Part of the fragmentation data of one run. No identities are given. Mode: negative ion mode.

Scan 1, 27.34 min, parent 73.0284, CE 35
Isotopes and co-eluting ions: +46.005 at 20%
Large (>25%) at m/z 73.0284.
Small (<25%) at m/z 51.6609 52.1291 55.0367 56.4243 58.8005.

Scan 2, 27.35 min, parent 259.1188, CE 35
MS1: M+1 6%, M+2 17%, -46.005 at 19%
Large (>25%) at m/z 87.0076 91.0777 97.0651 127.0396 139.0745 145.0497 153.0916 155.0711 259.1185.

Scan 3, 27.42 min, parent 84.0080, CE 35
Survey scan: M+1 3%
Large (>25%) at m/z 54.8775 57.8979 59.2262 70.7889 72.1987 78.6337.

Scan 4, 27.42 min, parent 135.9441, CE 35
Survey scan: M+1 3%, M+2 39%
Large (>25%) at m/z 109.9410 135.9442.

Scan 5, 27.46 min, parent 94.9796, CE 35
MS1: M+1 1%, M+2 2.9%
Large (>25%) at m/z 76.9689 94.9796.

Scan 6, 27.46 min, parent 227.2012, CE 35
Large (>25%) at m/z 227.2016.
Small (<25%) at m/z 73.0281 91.0783 95.0485 158.1091.

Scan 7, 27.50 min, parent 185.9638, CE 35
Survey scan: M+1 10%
Large (>25%) at m/z 60.9919 61.9951 64.9901 91.0769 113.0605 114.9573 115.9603 125.0962 137.8360.

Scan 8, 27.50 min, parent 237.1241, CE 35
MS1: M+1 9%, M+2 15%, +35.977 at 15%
Large (>25%) at m/z 166.0534 237.1248.
Small (<25%) at m/z 91.0756 193.1339 212.8025.

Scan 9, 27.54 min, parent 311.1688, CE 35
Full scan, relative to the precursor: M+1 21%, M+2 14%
Large (>25%) at m/z 311.1691.
Small (<25%) at m/z 90.9497 91.0775 109.0325 183.0112 269.9242 281.7431.

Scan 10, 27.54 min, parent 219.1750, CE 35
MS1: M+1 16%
Large (>25%) at m/z 219.1753.
Small (<25%) at m/z 57.0334 73.0282 87.0073 163.0398 201.1134.

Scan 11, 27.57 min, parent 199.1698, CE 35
Large (>25%) at m/z 128.9960 199.1700.
Small (<25%) at m/z 55.9693 57.0334 58.9926 61.8946 68.9945 71.0127 111.0804 137.0966 143.1156 146.9864 155.0707 155.1075.

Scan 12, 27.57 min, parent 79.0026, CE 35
Large (>25%) at m/z 60.9920.
Small (<25%) at m/z 57.0542 58.9926 65.8061.

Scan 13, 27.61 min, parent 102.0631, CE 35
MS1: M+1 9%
Large (>25%) at m/z 60.9919 102.0631.
Small (<25%) at m/z 57.0335 91.0812 96.1188.

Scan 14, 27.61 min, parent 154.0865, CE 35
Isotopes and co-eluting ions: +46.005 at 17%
Large (>25%) at m/z 91.0780 154.0866.
Small (<25%) at m/z 74.0922 80.0025 111.0441 130.8381.

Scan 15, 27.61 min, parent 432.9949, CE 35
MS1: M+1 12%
Large (>25%) at m/z 60.9920.
Small (<25%) at m/z 91.0754 91.0801 131.9688 198.7855 227.9992 335.9042 418.3700.

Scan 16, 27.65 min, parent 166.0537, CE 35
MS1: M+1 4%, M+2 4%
Large (>25%) at m/z 79.9563 166.0538.
Small (<25%) at m/z 68.9947 80.9641.

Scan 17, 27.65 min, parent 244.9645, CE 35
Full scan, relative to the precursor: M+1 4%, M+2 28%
Large (>25%) at m/z 57.0335 60.9921 82.0036 85.9407 87.0083 136.1219.

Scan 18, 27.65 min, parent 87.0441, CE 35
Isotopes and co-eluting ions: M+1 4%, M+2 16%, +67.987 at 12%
Large (>25%) at m/z 87.0441.
Small (<25%) at m/z 56.8780.

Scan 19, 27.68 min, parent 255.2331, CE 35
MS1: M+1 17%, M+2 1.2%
Large (>25%) at m/z 255.2332.
Small (<25%) at m/z 91.0787 202.0854.

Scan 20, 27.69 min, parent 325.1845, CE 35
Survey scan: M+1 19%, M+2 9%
Large (>25%) at m/z 325.1839.
Small (<25%) at m/z 64.8919 91.0799 163.0914 183.0117 283.9604.

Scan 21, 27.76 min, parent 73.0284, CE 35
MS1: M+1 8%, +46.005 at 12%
Large (>25%) at m/z 73.0284.
Small (<25%) at m/z 53.5236 55.2050 58.8632 69.2824.

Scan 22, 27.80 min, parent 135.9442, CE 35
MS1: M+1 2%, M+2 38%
Large (>25%) at m/z 109.9410 135.9442.

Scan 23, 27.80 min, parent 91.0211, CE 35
Large (>25%) at m/z 74.9897.
Small (<25%) at m/z 58.0048 59.0127 72.9920 75.9611 91.0210.

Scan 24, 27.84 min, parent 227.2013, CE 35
Large (>25%) at m/z 227.2017.
Small (<25%) at m/z 56.9851 58.0888 73.0284 91.0765 113.0229 152.8593 183.1024.

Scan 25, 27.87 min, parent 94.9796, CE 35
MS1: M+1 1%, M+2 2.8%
Large (>25%) at m/z 76.9689 94.9796.

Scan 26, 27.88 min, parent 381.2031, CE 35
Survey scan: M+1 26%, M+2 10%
Large (>25%) at m/z 237.1247.
Small (<25%) at m/z 56.9809 87.0440 91.0777 122.0989 123.0584 193.1340 240.1571.

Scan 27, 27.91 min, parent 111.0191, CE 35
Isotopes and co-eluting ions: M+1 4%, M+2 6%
Large (>25%) at m/z 111.0190.
Small (<25%) at m/z 74.0508 91.0794.

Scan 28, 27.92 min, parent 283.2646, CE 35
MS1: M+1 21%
Large (>25%) at m/z 283.2643.
Small (<25%) at m/z 63.0042 135.1257.

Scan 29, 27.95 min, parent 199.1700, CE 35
Large (>25%) at m/z 128.9960 199.1699.
Small (<25%) at m/z 57.0335 58.9927 68.9946 74.8891 92.9945 99.0054 111.0808 113.0603 146.9865 155.1069.

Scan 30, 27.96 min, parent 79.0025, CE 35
Large (>25%) at m/z 60.9920.
Small (<25%) at m/z 57.3675 58.9927 78.9991.

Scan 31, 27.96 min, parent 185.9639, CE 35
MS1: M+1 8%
Large (>25%) at m/z 60.9918 61.9584 61.9952 64.9941 114.9572 115.9608 125.0961.

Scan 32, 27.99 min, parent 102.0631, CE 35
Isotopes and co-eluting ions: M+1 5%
Large (>25%) at m/z 60.9920 102.0630.
Small (<25%) at m/z 57.0332 73.0284 75.9401 91.0752 91.0800.

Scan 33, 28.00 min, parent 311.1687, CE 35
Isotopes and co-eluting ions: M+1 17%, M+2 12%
Large (>25%) at m/z 311.1686.
Small (<25%) at m/z 59.0126 91.0759 183.0110 213.1689 255.8456.

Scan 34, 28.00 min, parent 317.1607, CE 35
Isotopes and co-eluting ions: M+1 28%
Large (>25%) at m/z 87.0075 89.1224 91.0783 93.9136 99.0440 113.0601 138.0031 163.0616 181.0852 317.1618.

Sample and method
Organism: Mus musculus
MS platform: Thermo Q Exactive Orbitrap
Preparation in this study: Cells rinsed in ice-cold ammonium acetate, extracted with 80% methanol, dried, resuspended in water/acetonitrile; ZIC-pHILIC HILIC column, Q-Exactive, polarity switching, MS1 resolution 70,000.
Sample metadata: treatment: IL-2 and IL-15 stimulation; material: primary NK cells from spleen
Title: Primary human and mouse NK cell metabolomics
